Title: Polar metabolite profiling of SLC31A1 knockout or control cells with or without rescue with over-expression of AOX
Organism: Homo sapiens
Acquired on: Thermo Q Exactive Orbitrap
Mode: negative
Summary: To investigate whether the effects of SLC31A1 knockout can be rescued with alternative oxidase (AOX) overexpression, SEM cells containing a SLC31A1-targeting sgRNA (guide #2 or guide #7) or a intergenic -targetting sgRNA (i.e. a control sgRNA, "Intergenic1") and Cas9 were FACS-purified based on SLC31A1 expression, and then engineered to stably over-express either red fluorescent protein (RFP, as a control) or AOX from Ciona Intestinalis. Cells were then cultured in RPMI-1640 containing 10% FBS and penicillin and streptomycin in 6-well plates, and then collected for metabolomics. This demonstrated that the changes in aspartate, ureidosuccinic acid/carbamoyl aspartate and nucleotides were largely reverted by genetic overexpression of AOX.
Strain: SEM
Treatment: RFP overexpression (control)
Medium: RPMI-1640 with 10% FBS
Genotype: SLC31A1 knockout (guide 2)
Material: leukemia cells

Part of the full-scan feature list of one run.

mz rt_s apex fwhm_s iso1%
563.108 500 8.6e4 5 -
237.062 501 8.4e5 30 10
327.058 501 2.7e5 18 -
159.030 501 2.2e5 17 -
162.041 501 2.1e5 9 -
135.072 501 2.1e5 12 -
351.075 501 2.0e5 9 -
372.023 501 1.5e5 12 -
593.101 501 1.3e5 18 40
228.000 501 1.3e5 11 -
138.986 501 1.2e5 6 -
411.097 501 1.2e5 25 -
321.028 501 1.0e5 17 -
165.997 501 9.9e4 8 -
225.041 501 9.4e4 5 -
487.096 501 8.7e4 24 -
281.471 501 8.4e4 5 -
273.062 501 8.0e4 8 -
433.081 501 7.6e4 5 -
125.024 503 4.1e5 36 -
123.056 503 1.1e5 11 -
157.051 503 1.0e5 6 -
141.031 503 9.0e4 12 -
380.065 503 7.7e4 19 -
308.068 504 1.6e6 15 -
371.020 504 7.2e5 18 -
215.056 504 2.0e5 16 -
143.035 504 1.9e5 24 -
207.051 504 1.8e5 27 -
171.103 504 1.4e5 9 -
127.040 504 1.1e5 8 -
213.041 504 1.0e5 9 -
356.057 504 8.0e4 5 -
269.031 504 7.8e4 11 -
429.090 504 7.6e4 8 -
145.061 506 5.2e5 15 -
308.099 506 4.4e5 12 12
231.062 506 4.1e5 12 -
122.025 506 3.6e5 40 -
212.003 506 2.8e5 18 -
110.025 506 2.7e5 31 -
402.014 506 2.2e5 10 30
193.008 506 2.2e5 31 -
165.055 506 1.9e5 7 -
262.057 506 1.6e5 5 -
161.046 506 1.4e5 12 -
274.057 506 1.2e5 10 -
325.067 506 1.0e5 4 -
284.042 506 9.0e4 4 -
244.986 506 8.1e4 4 -
230.987 506 7.6e4 9 -
378.068 506 7.5e4 12 -
392.092 507 3.3e5 16 -
203.020 507 1.4e6 13 -
168.013 507 1.2e6 15 -
338.063 507 4.4e5 19 -
187.023 507 2.5e5 13 -
98.025 507 2.1e5 27 -
228.010 507 1.3e5 6 -
276.073 507 1.1e5 24 -
289.057 507 1.1e5 18 -
138.023 507 9.8e4 9 -
317.051 507 9.0e4 22 -
382.082 507 8.4e4 12 -
345.068 508 1.1e5 14 -
353.071 509 4.8e5 10 13
255.992 509 3.5e5 10 -
123.062 509 2.5e5 12 -
196.055 509 2.2e5 13 -
233.067 509 2.0e5 12 -
222.999 509 1.7e5 5 -
303.466 509 1.4e5 12 -
112.999 509 1.1e5 7 -
85.030 510 6.9e5 13 -
331.088 510 3.2e5 11 -
157.124 510 2.7e5 33 -
122.991 510 2.7e5 28 -
173.046 510 1.4e5 13 -
304.067 510 1.1e5 7 -
431.065 510 9.0e4 8 -
291.072 512 8.0e5 27 -
364.058 512 7.4e5 12 -
369.086 512 5.4e5 15 19
154.062 512 5.4e5 15 -
419.064 512 4.1e5 10 -
439.091 512 3.8e5 9 -
193.036 512 2.9e5 19 -
329.073 512 2.7e5 11 -
226.018 512 2.1e5 13 -
221.031 512 1.8e5 15 -
395.046 512 1.5e5 15 -
355.034 512 1.5e5 8 -
309.082 512 1.4e5 7 -
171.139 512 1.4e5 21 -
368.090 512 1.3e5 15 -
293.069 512 1.2e5 10 -
313.067 512 1.2e5 4 -
489.088 512 1.0e5 4 -
110.991 512 9.6e4 7 -
607.940 512 9.2e4 30 -
451.023 512 8.9e4 10 -
513.089 512 8.6e4 16 -
118.999 512 8.2e4 6 -
276.988 512 8.1e4 6 -
223.029 512 8.1e4 4 -
308.053 512 8.1e4 6 -
451.093 512 7.4e4 12 -
163.074 513 7.7e5 13 -
357.068 513 5.5e5 12 -
91.022 513 3.6e5 37 -
164.982 513 3.4e5 9 -
191.039 513 1.6e5 7 -
109.041 513 1.5e5 9 -
100.988 513 1.0e5 6 -
129.056 513 1.0e5 6 -
238.065 513 9.5e4 7 -
139.051 513 9.5e4 9 -
248.050 513 9.4e4 13 -
381.031 513 8.6e4 6 -
230.986 513 7.5e4 4 -
268.018 513 7.4e4 7 -
384.988 513 7.4e4 4 -
438.094 514 9.0e4 13 -
333.047 515 3.8e5 18 -
266.060 515 3.7e5 16 -
143.108 515 2.6e5 28 -
242.080 515 2.0e5 10 -
205.036 515 2.0e5 6 -
136.040 515 1.9e5 31 -
269.014 515 1.8e5 16 -
93.035 515 1.7e5 30 -
460.078 515 1.6e5 16 -
228.000 515 1.4e5 9 -
383.986 515 1.3e5 12 -
379.051 515 1.3e5 16 -
437.081 515 1.3e5 18 -
199.991 515 1.2e5 12 -
380.091 515 1.1e5 24 -
301.057 515 1.1e5 6 -
227.202 515 9.6e4 9 -
497.096 515 9.2e4 7 -
445.100 515 9.0e4 12 -
293.176 515 8.8e4 6 -
469.081 515 8.5e4 6 -
112.999 515 8.1e4 6 -
271.058 515 7.4e4 7 -
439.149 516 5.6e5 9 17
383.047 516 4.8e5 9 14
383.065 516 3.6e5 19 14
422.144 516 1.2e5 7 -
440.094 516 8.3e4 7 -
461.075 516 6.0e5 15 -
223.046 516 3.6e5 12 -
366.057 516 3.6e5 14 -
381.085 516 2.7e5 7 -
351.093 516 2.3e5 46 23
193.024 516 1.7e5 7 -
665.123 516 1.7e5 13 29
401.057 516 1.6e5 7 -
292.073 516 1.5e5 13 -
127.040 516 1.4e5 9 -
371.047 516 1.3e5 7 -
379.069 516 1.3e5 7 -
102.028 516 1.2e5 9 -
420.067 516 1.0e5 4 -
358.072 516 1.0e5 7 -
133.041 516 9.9e4 6 -
389.054 516 9.0e4 6 -
465.070 516 8.7e4 4 -
395.065 516 8.3e4 6 -
428.097 516 7.4e4 9 -
106.996 518 4.8e5 39 -
108.004 518 1.6e5 13 -
309.083 518 1.6e5 7 -
407.064 518 1.6e5 7 -
112.004 518 1.0e5 13 -
462.079 519 1.2e5 12 -
241.036 519 7.9e4 6 -
192.023 519 1.0e6 18 -
664.120 519 8.6e5 12 -
171.007 519 6.5e5 9 -
88.988 519 5.0e5 40 -
363.057 519 4.8e5 13 -
318.097 519 4.0e5 10 6
95.980 519 3.1e5 16 -
92.048 519 2.1e5 6 -
148.033 519 2.0e5 33 -
256.096 519 1.9e5 9 -
74.025 519 1.8e5 31 -
90.028 519 1.6e5 30 -
263.002 519 1.5e5 6 -
114.020 519 1.4e5 10 -
389.034 519 1.2e5 6 -
390.037 519 1.1e5 13 -
267.061 519 1.0e5 4 -
288.045 519 1.0e5 4 -
331.556 519 8.6e4 12 -
402.118 519 8.4e4 6 -
609.115 519 8.2e4 12 -
366.972 519 7.6e4 25 -
319.049 520 6.6e5 6 -
318.052 520 1.6e5 6 -
348.063 521 1.4e6 6 -
347.044 521 8.5e5 7 -
218.031 521 7.4e5 9 -
217.036 521 5.1e5 12 -
76.970 521 4.8e5 27 -
197.007 521 4.4e5 6 -
213.982 521 4.1e5 36 -
363.038 521 4.0e5 9 -
441.089 521 3.8e5 10 18
127.999 521 2.9e5 27 -
391.053 521 2.6e5 7 -
153.019 521 2.3e5 30 -
479.085 521 2.0e5 6 -
371.084 521 1.9e5 4 -
331.049 521 1.9e5 7 -
126.020 521 1.9e5 16 -
418.069 521 1.7e5 12 -
411.078 521 1.6e5 6 -
408.060 521 1.4e5 18 -
387.058 521 1.4e5 4 -
399.079 521 1.3e5 6 -
382.066 521 1.3e5 18 -
365.018 521 1.3e5 3 -
393.068 521 1.3e5 4 -
409.044 521 1.1e5 4 -
468.102 521 1.1e5 12 -
294.084 521 1.1e5 4 -
488.076 521 1.0e5 10 -
251.078 521 9.7e4 9 -
273.062 521 9.4e4 3 -
445.077 521 9.3e4 16 -
560.095 521 9.1e4 9 -
367.090 521 9.1e4 9 -
362.041 521 8.9e4 12 -
344.047 521 8.9e4 6 -
317.033 521 8.8e4 4 -
394.066 521 8.0e4 13 -
353.993 522 7.2e5 12 13
373.078 522 4.9e5 12 21
449.075 522 4.8e5 7 -
523.073 522 1.6e5 4 -
448.079 522 1.0e5 10 -
189.004 522 8.2e5 10 -
86.001 522 5.7e5 4 -
175.008 522 4.6e5 6 -
421.062 522 4.4e5 12 -
432.128 522 4.0e5 7 -
277.943 522 2.3e5 4 -
477.069 522 1.5e5 4 -
278.999 522 1.5e5 7 -
303.072 522 1.4e5 4 -
413.095 522 1.3e5 9 -
429.049 523 2.8e5 6 -
608.162 523 2.0e5 12 -
126.003 524 9.0e5 10 -
343.043 524 6.1e5 15 -
456.087 524 4.0e5 16 -
271.004 524 3.3e5 9 -
369.004 524 3.2e5 15 -
262.066 524 3.2e5 12 -
489.069 524 3.1e5 12 -
437.021 524 2.3e5 12 -
321.082 524 2.1e5 12 -
349.077 524 2.1e5 4 -
450.077 524 1.7e5 6 -
234.992 525 2.8e5 10 -
426.938 525 2.0e5 4 -
361.048 527 5.4e5 21 4
609.167 527 2.2e5 4 -
394.017 527 2.2e5 4 -
351.021 528 1.6e5 16 -
86.001 528 1.6e6 16 -
264.073 528 9.5e5 4 -
182.010 528 6.7e5 27 -
117.008 528 5.7e5 10 -
128.007 528 4.4e5 6 -
322.022 528 3.8e5 19 -
263.041 528 3.6e5 4 -
354.065 528 3.1e5 4 -
363.093 528 2.8e5 4 -
393.014 528 2.7e5 24 -
471.071 530 8.2e5 9 -
389.013 530 5.6e5 24 -
619.100 530 3.0e5 13 -
467.110 531 2.2e5 22 -
375.003 531 8.6e5 19 -
152.989 531 7.0e5 7 -
253.002 531 6.8e5 12 -
365.037 531 6.5e5 16 -
229.977 531 5.7e5 6 -
391.053 531 2.8e5 4 -
472.077 532 9.6e4 12 -
345.084 533 4.2e5 4 -
350.049 533 4.1e5 6 -
243.015 533 3.4e5 4 -
535.075 533 3.0e5 13 -
175.315 534 1.2e6 16 -
73.029 534 7.4e5 18 -
334.077 534 5.5e5 66 -
95.014 534 4.2e5 25 -
290.089 534 2.9e5 4 -
310.078 534 2.6e5 4 -
259.985 535 8.6e5 6 -
363.038 535 4.6e5 12 -
276.988 535 4.0e5 6 -
260.993 535 3.4e5 6 -
426.938 535 3.1e5 6 -
337.060 535 2.9e5 6 -
350.977 535 2.3e5 6 -
544.070 535 2.3e5 10 21
351.103 535 1.5e5 19 -
541.021 535 1.0e5 6 -
523.092 536 1.0e6 12 25
139.004 536 3.8e5 7 -
440.106 536 3.1e5 12 -
333.069 536 2.7e5 10 -
678.141 537 1.1e5 13 39
131.035 537 1.1e6 31 -
175.075 537 8.4e5 15 -
411.105 537 3.3e5 6 -
339.960 537 3.3e5 15 -
693.124 537 3.2e5 10 -
174.999 538 1.6e6 6 -
335.043 538 1.5e6 3 -
175.005 538 1.3e6 6 -
211.002 538 1.0e6 28 -
838.141 538 9.5e5 10 -
157.014 538 7.8e5 28 -
88.988 538 4.3e5 6 -
463.111 538 3.3e5 4 -
380.093 538 3.0e5 4 -
465.092 538 2.2e5 4 -
347.044 540 5.4e5 18 -
334.048 540 3.2e5 3 -
307.049 540 1.2e5 4 -
410.103 540 1.0e6 34 -
507.080 540 6.2e5 15 -
72.993 540 3.2e5 28 -
246.034 540 3.0e5 4 -
231.063 540 2.8e5 4 -
349.043 540 2.8e5 4 -
378.074 540 2.0e5 7 -
451.072 540 1.9e5 13 -
431.096 540 1.8e5 4 -
423.079 541 6.3e5 22 -
379.070 541 4.3e5 11 14
663.107 541 1.3e5 13 -
80.965 541 1.3e6 47 -
272.089 541 5.4e5 64 -
371.084 541 4.8e5 9 -
301.057 541 4.1e5 13 -
337.078 541 2.8e5 11 -
540.054 541 2.7e5 15 -
549.059 541 2.7e5 25 -
386.111 541 1.8e5 4 -
175.052 543 9.5e5 9 -
103.004 543 5.9e5 25 -
662.105 543 5.3e5 11 -
291.036 543 4.4e5 16 -
407.013 543 3.1e5 10 -
539.125 543 2.1e5 4 -
265.020 543 2.1e5 4 -
307.068 543 2.0e5 4 -
325.067 543 2.0e5 4 -
522.014 544 8.3e4 15 -
175.046 544 1.4e6 4 -
131.046 544 1.3e6 13 -
261.073 544 5.2e5 11 -
395.085 544 3.9e5 4 -
441.089 544 3.7e5 20 14
113.036 544 3.5e5 7 -
327.049 544 2.7e5 12 7
366.069 544 2.6e5 6 -
573.032 546 1.1e6 13 22
408.008 546 8.5e4 10 -
182.010 546 1.5e6 12 -
345.058 546 1.2e6 16 -
379.089 546 7.3e5 18 -
176.020 546 7.3e5 15 -
213.982 546 5.3e5 41 -
324.066 546 4.6e5 9 -
98.967 546 4.3e5 10 -
291.072 546 4.0e5 6 -
148.994 546 3.0e5 53 -
255.063 546 2.1e5 4 -
350.049 546 2.0e5 9 -
253.057 546 2.0e5 4 -
246.023 546 1.9e5 4 -
506.085 546 1.9e5 12 -
96.977 546 1.9e5 7 -
277.144 546 1.7e5 4 -
322.981 546 1.6e5 4 -
424.082 546 1.5e5 15 -
461.075 547 1.1e6 38 -
229.977 547 1.0e6 11 18
368.056 547 1.4e6 43 -
393.049 547 1.3e6 26 15
396.999 547 1.0e6 9 22
